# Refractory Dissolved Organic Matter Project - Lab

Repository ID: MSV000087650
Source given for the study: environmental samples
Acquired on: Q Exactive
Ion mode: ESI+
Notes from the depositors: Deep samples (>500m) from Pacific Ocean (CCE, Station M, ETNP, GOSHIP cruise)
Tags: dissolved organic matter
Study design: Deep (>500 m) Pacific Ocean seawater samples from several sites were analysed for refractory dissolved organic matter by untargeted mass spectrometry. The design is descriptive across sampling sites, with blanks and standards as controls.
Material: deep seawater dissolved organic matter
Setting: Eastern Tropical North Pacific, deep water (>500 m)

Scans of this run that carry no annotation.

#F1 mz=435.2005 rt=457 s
strong (>30%): 357.1716 403.1757 375.1854 297.1501 343.1563 417.1889 325.1454 339.1608 385.1666 315.1603 301.1455 315.1244 375.1453 361.1640 329.1377 371.1875 311.1655 269.1168 311.1303 399.1793 283.1340 255.1384 329.1757 343.1201 269.1519 347.1487 391.1689

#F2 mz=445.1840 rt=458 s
strong (>30%): 445.1796
medium (5-30%): 385.1621 413.1551
weak (<5%): 371.1851 367.1873 427.2131 353.1366 353.1669 339.1583 367.1528 325.1418 385.2044 339.1943 401.1915 413.1994 349.1793 399.1782 307.1334 399.2207 357.1684 307.1681 381.1661 427.1653 371.1485 325.1789 343.1526 335.1626 311.1317

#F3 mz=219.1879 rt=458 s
strong (>30%): 219.1868
medium (5-30%): 219.0810
weak (<5%): 219.1185

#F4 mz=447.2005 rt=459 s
strong (>30%): 447.2039
medium (5-30%): 415.1743 369.1708 387.1806 429.1867 341.1761
weak (<5%): 355.1543 327.1597 337.1442 403.2128 309.1491 397.1630 369.2084 295.1328 323.1648 403.1663 401.1917 373.1634 387.1407 351.1571 355.1907 281.1515 341.1392 313.1484 351.1912 429.2408 313.1745 267.1374

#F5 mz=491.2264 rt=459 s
strong (>30%): 491.2309
medium (5-30%): 447.1920 459.2104 459.1636 473.2170 353.1743 381.1688 339.1576
weak (<5%): 367.1850 413.1994 335.1625 367.1566 203.1050 417.1924 353.1383 431.2092 431.1698 325.1440 135.0795 445.2219 167.0686 149.0950 395.1845 399.1804 255.1011 241.1214 371.1485 195.0998

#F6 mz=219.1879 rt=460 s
strong (>30%): 219.1869
weak (<5%): 219.0809 219.1184

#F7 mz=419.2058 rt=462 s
strong (>30%): 341.1750 359.1865 327.1596 387.1811 401.1963 359.1487 299.1306 299.1609 313.1435 313.1801 341.1385 281.1534 373.2024 387.1402 309.1486 327.1229 323.1640 285.1485 375.1783 253.1221 295.1325 369.1706 295.1665 355.1897 345.1689 267.1382 241.1205 281.1165

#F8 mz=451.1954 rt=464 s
strong (>30%): 451.1975
weak (<5%): 341.1387 419.1693 391.1852 299.1270 373.1631 313.1436 331.1551 359.1502 415.1736 281.1188 327.1601 327.1232 405.1985 123.0803 285.1116 229.1225 303.1248 341.1751 323.1642 161.0953 359.1877 295.1323 433.1896 323.1266 285.1481 373.2020 217.0849

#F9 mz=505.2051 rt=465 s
strong (>30%): 505.1998
weak (<5%): 473.2287 473.1822 461.2117 487.1989 445.1873 487.2440 353.1377 367.1900 167.0692 403.1790 189.0903 173.0954 353.1750 385.1658 381.1711 217.1212 399.1791 193.0848 177.0898 459.1950 205.0842 431.2074 409.2023 119.0845 395.1503 323.1637 367.1553

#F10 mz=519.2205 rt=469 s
strong (>30%): 519.2216
weak (<5%): 487.1956 502.1213 501.2128 475.2348 177.0900 149.0952

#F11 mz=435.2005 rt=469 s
strong (>30%): 435.2051
medium (5-30%): 403.1726 343.1534 357.1688 325.1421 297.1469 375.1827 417.1891 339.1581 283.1314 385.1628 361.1646 315.1583 329.1737 311.1630 255.1376
weak (<5%): 269.1545 301.1424 375.1383 287.1270 311.1259 269.1161 315.1220 241.1214 329.1373 343.1163 399.1769 297.1113

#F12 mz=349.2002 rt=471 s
strong (>30%): 349.2029 221.1162
medium (5-30%): 331.1917 267.1212 203.1060 249.1110 303.1966 257.1528 219.1007 247.0948 285.1855 289.1408 275.1630 271.1322 193.0849 276.1708 229.1211 257.1165 317.1385 243.1370 271.1687 331.1557 313.1812 289.1804 303.1613 317.1706 265.1049 275.1241

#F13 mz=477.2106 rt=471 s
strong (>30%): 477.2159
medium (5-30%): 445.1840
weak (<5%): 433.2242 339.1593 367.1541 417.1918 459.1912 357.1701 399.1791 325.1435 403.1730 321.1480 427.1716 441.1836 203.1053 191.1064 163.0747 271.1325 459.2418 297.1479 353.1750 107.0847 339.1946 311.1636 311.1263 381.1686 187.1108 385.1648

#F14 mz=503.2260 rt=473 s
strong (>30%): 55.9098 485.2107 471.2069 459.2451 365.1754 397.2016 337.1426 383.1868 309.1481 459.1975 151.0744 149.0953 351.1584 425.1962 177.0903 379.1911 123.0800 341.1367 429.1910 271.1325 161.0949 443.2069 231.0999 179.1059 241.1212 217.1213 355.1914 297.1476

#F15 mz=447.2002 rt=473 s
strong (>30%): 447.2024
medium (5-30%): 369.1681 415.1730 387.1815 355.1556 327.1605
weak (<5%): 309.1495 341.1767 429.1829 337.1451 429.2350 369.2069 373.2025 323.1644 341.1399 351.1969 351.1612 373.1634 397.1613 295.1677 281.1528 387.1375 323.1291 295.1324 355.1923 397.2023 415.2231 313.1391

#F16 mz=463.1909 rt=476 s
strong (>30%): 463.1908
medium (5-30%): 431.1618
weak (<5%): 419.2040 431.2182 403.1740 353.1754 343.1559 325.1440 283.1308 353.1388 445.2322 445.1870 329.1393 325.1813 255.1385 311.1274 269.1182 307.1328 367.1922 389.2001 371.1847 181.0854 231.1019 177.0907 385.1664 339.1609 151.0747 233.1174

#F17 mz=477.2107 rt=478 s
strong (>30%): 477.2161
medium (5-30%): 445.1855
weak (<5%): 339.1600 367.1545 417.1916 385.1660 325.1430 459.2072 399.1754 357.1729 353.1752 399.2231 433.2247 109.0647 181.0852 381.1707 329.1752 403.1778 367.1911 371.1494 311.1646 459.2384 297.1487 203.1063 167.0697 177.0903 427.1756 381.2077

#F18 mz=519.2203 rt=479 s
strong (>30%): 519.2225
medium (5-30%): 487.1927
weak (<5%): 475.2371 501.2071 483.2000 149.0948

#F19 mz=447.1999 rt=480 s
strong (>30%): 447.2022
medium (5-30%): 369.1684 415.1727 387.1793 309.1469 337.1425
weak (<5%): 355.1534 369.2059 327.1583 429.1828 341.1741 295.1314 373.1627 323.1630 285.1473 351.1955 401.1940 309.1832 355.1900 429.2372 351.1577 337.1791 281.1526 313.1428 267.1396 387.2187 397.1625 397.2030

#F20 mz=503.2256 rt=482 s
strong (>30%): 471.2040 55.9099 485.2067 459.2449 411.1778 443.2106 425.1912 365.1735 393.1694 369.1687 351.1581 379.1876 459.1973 407.1844 231.0991 163.0740 177.0899 441.2246 347.1622 121.1001 271.1320 135.0795 309.1473 397.1648 245.1154 201.0898 467.2075 355.1535

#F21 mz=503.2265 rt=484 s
strong (>30%): 471.2054 55.9099 485.2124 443.2113 365.1753 379.1888 243.1008 123.0796 459.2372 383.1846 407.1840 281.1536 425.1976 351.1572 459.1984 217.1211 201.0903 151.0745 337.1784 135.0801 187.1107 323.1620 457.2245 369.1693 467.2033 285.1102 269.1167 119.0844

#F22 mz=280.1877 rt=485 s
strong (>30%): 280.1875
weak (<5%): 98.0959

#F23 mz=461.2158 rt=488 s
strong (>30%): 429.1913 383.1875 401.1957 369.1691 417.1821 387.1800 309.1497 443.1992 323.1648 337.1812 415.2101 355.1926 417.2341 295.1360 443.2559 281.1540 341.1710 341.1458 295.1645 135.0805 351.1618 355.1564 113.0596 397.2030 323.1280 365.1763 337.1447 401.1584

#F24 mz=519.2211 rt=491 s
strong (>30%): 519.2251
weak (<5%): 487.1893 475.2355

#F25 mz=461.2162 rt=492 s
strong (>30%): 429.1927 383.1853 327.1595 323.1642 341.1761 365.1756 443.2021 401.1981 355.1526 351.1588 417.2299 387.1785 369.1709 215.1057 267.1388 355.1848 253.1213 309.1493 429.1524 187.1117 369.2079 313.1441 417.1871 271.1327 263.1436 443.2470 319.1334 411.1822

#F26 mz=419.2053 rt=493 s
strong (>30%): 419.2104
medium (5-30%): 341.1747 359.1859 327.1594 387.1804 369.1697 401.1950 299.1623 309.1479 345.1698 359.1493 285.1482 299.1325 281.1539 253.1222
weak (<5%): 313.1435 267.1374 341.1383 277.1021 313.1758 239.1419 387.1378 323.1637 243.1379 373.2021 327.1219 295.1324 295.1633

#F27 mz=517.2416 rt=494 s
strong (>30%): 517.2367
weak (<5%): 485.2255 473.2066 499.2302 485.1799 407.1859 215.1061 455.2430 397.1993 123.0798 335.1274 499.2722 425.1967 191.1055 229.1218 457.2233 177.0896 147.1158 151.0745 467.2065 205.1219 219.1009 379.1527 443.2059 271.1327 361.1802 193.1208 187.1107

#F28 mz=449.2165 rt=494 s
strong (>30%): 417.1935 357.1698 389.2002 311.1635 371.1865 339.1586 431.2040 329.1744 353.1746 297.1474 329.1377 343.1880 399.1784 375.1789 325.1802 215.1058 357.1328 301.1432 417.1521 343.1600 389.1524 283.1331 311.1281 325.1423 315.1241 269.1546

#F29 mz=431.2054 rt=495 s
strong (>30%): 431.2088
medium (5-30%): 371.1873 353.1758 399.1816 339.1600 413.1919 311.1651 325.1811 357.1707
weak (<5%): 297.1497 293.1548 325.1448 321.1499 385.2007 371.1497 413.2415 335.1650 311.1293 381.1706 279.1384 353.2124 339.1969 269.1170 283.1322 307.1700 283.1678 339.1235 395.2245

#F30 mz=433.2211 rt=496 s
strong (>30%): 355.1907 401.1527 401.2001 373.2021 341.1747 373.1678 359.1862 341.1383 313.1433 415.2088 327.1599 337.1797 313.1788 323.1640 295.1364 389.1924 295.1659 383.1852 359.1482 299.1290 309.1842 387.2202 327.1957 355.1533 285.1479 299.1596 323.1278 267.1371

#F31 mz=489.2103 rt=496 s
strong (>30%): 489.2067
weak (<5%): 457.1766 471.2498 445.2194 411.2197 457.2244 351.1582 397.2029 217.1204 429.1929 439.2141 203.1062 337.1438 379.1923 397.1650 369.2071 471.1966 135.0799 159.1159 365.1743 393.2082 480.0030 259.1324 369.1699 295.1331 383.1848 453.1899

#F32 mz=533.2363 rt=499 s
strong (>30%): 533.2394
weak (<5%): 501.2112 489.2520 516.1345 515.2314 219.1011 135.0805 205.1224 121.1011 127.0747 441.1889 473.1854 227.1064 167.0708 177.0910 457.2208 528.0040 201.0908 109.0646 229.1221 193.0859 363.1984 163.0746 259.1335 173.1333 139.0750 153.0904 159.1172

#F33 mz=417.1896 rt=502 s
strong (>30%): 417.1877
medium (5-30%): 385.1664 339.1606 357.1714 325.1454 311.1651
weak (<5%): 357.2076 399.2185 297.1499 399.1774 339.1975 371.1873 353.1763 343.1548 367.1929 325.1814 285.1474 373.2016 331.1533 385.2033 335.1650 279.1387 343.1921 283.1312 307.1352 307.1634 353.2132 311.2017

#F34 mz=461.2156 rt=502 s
strong (>30%): 461.2223
medium (5-30%): 429.1900
weak (<5%): 443.2030 401.1963 341.1747 417.2309 369.1706 359.1477 383.1884 383.2190 387.1800 401.1548 309.1481 327.1580 351.1584 365.1751 323.1627 417.1884 341.1380 425.1944 337.1429 285.1472 299.1627 161.0957 443.2474 295.1678 415.2149 189.0898

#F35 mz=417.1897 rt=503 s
strong (>30%): 417.1876
medium (5-30%): 357.1716 385.1662 339.1656 339.1973 325.1451 297.1500 399.2195
weak (<5%): 311.1658 357.2072 385.2038 367.1916 283.1327 371.2213 325.1812 329.1758 371.1907 343.1559 293.1547 353.2131 373.1986 297.1858 279.1382 399.1716 311.2017 255.1371 343.1922 269.1531

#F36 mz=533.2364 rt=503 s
strong (>30%): 533.2388
medium (5-30%): 501.2086
weak (<5%): 489.2511

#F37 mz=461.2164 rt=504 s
strong (>30%): 461.2205
medium (5-30%): 429.1925
weak (<5%): 401.1936 387.1800 383.1849 369.1702 351.1599 341.1760 295.1694 323.1654 443.2020 355.1543 401.1573 327.1603 417.2283 355.1911 365.2123 417.1889 309.1481 295.1329 383.2233 281.1542 425.1963 285.1494 175.1113 271.1332 365.1758 369.2065

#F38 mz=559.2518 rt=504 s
strong (>30%): 559.2521
weak (<5%): 527.2308 177.0906 541.2767 203.1056 523.2313 159.1161 229.0841 135.0800 167.0700 243.1376 215.1056 181.0847 217.1212 161.0949 299.1277 123.0798 241.1222 245.1184 515.2716 257.1177 271.1694 379.1918 171.1157 121.1001 201.0901 205.1218 149.0957

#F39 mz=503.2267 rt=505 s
strong (>30%): 503.2285
medium (5-30%): 471.1955
weak (<5%): 459.2425 485.2051 351.1592 365.1773 443.2099 163.0753 323.1647 123.0807 217.1234 379.1548 149.0962

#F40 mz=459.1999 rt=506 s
strong (>30%): 459.1946
weak (<5%): 399.2206 381.2089 427.2141 427.1676 399.1763 441.2320 381.1658 415.2064 367.1916 339.1608 353.1759 307.1698 339.1980 367.1550 335.1655 353.2135 413.2354 279.1386 321.1516 297.1500 325.1782 385.1638 123.0804 409.2039 385.2049 349.1815 363.1981

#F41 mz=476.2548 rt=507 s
strong (>30%): 476.2498 96.0803 378.2781

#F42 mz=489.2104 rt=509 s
strong (>30%): 489.2032
weak (<5%): 457.1768 445.2158 431.0315 471.2400 480.0022 429.1921 411.2169 481.0033

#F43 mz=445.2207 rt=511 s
strong (>30%): 367.1908 385.2016 413.1960 353.1753 395.1851 335.1644 371.1858 427.2060 325.1801 339.1954 353.1381 339.1593 385.1646 297.1484 325.1436 307.1699 311.1644 349.1800 427.2602 371.1489 399.2169 321.1486 353.2111 367.2282 293.1540 381.1708 401.1912 367.1532

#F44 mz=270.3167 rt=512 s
strong (>30%): 270.3148 270.0458
weak (<5%): 270.1017 269.2670 269.0361

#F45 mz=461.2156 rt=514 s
strong (>30%): 461.2187
weak (<5%): 429.1886 401.1962 383.2224 369.1713 351.1592 323.1639 383.1834 341.1749 443.1963 351.1974 341.1391 229.1230 417.2295 355.1535 443.2451 281.1526 255.1385 295.1332 327.1594 355.1922 215.1063 283.1325 411.2159 231.1007 203.1060 285.1487 365.1733

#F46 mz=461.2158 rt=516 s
strong (>30%): 461.2188
medium (5-30%): 429.1861
weak (<5%): 401.1957 443.1993 383.1853 341.1748 417.2269 351.1594 369.1697 323.1632 383.2228 385.2002 355.1920 387.1824 243.1362 295.1685 365.1732 443.2553 327.1608 411.1783 135.0797 365.2116 337.1809 425.1950 313.1812 309.1487 295.1323 351.1956

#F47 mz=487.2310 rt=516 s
strong (>30%): 487.2378
weak (<5%): 455.2056 409.1992 367.1507 469.2697 427.2095 367.1917 353.1757 349.1815 395.1852 443.2442 321.1497 441.2284 335.1649 363.1601 363.1974 381.2079 409.2411 307.1703 107.0854 377.1763 149.0959 469.2199 137.0961 203.1075 217.1234 187.1119 399.2198

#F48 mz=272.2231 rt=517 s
strong (>30%): 240.1954
medium (5-30%): 62.0598

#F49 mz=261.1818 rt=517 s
strong (>30%): 246.1037 233.1330 246.1398 185.1772

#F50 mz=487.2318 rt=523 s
strong (>30%): 487.2363
medium (5-30%): 455.2035
weak (<5%): 469.2144 409.1959 349.1792 427.2130 149.0953 367.1886 391.1882 363.1939 451.2077 203.1051 395.1833 443.2397 335.1635 189.1252 409.2380 267.1375 121.1001 455.2474 441.2249 299.1251 427.2502 480.0017 381.2054 119.0841 215.1049 377.1746

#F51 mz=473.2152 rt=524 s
strong (>30%): 473.2130
weak (<5%): 441.1846 429.2234 413.2381 353.1750 455.2457 399.1784 427.2516 381.2020 381.1761 335.1642 367.2282 395.1851 395.2229 107.0851 335.2018 250.0734 227.1053 321.1842 251.1428 205.1219 121.1005 413.1955 353.2119 339.1598 213.1262 353.1365 325.1800
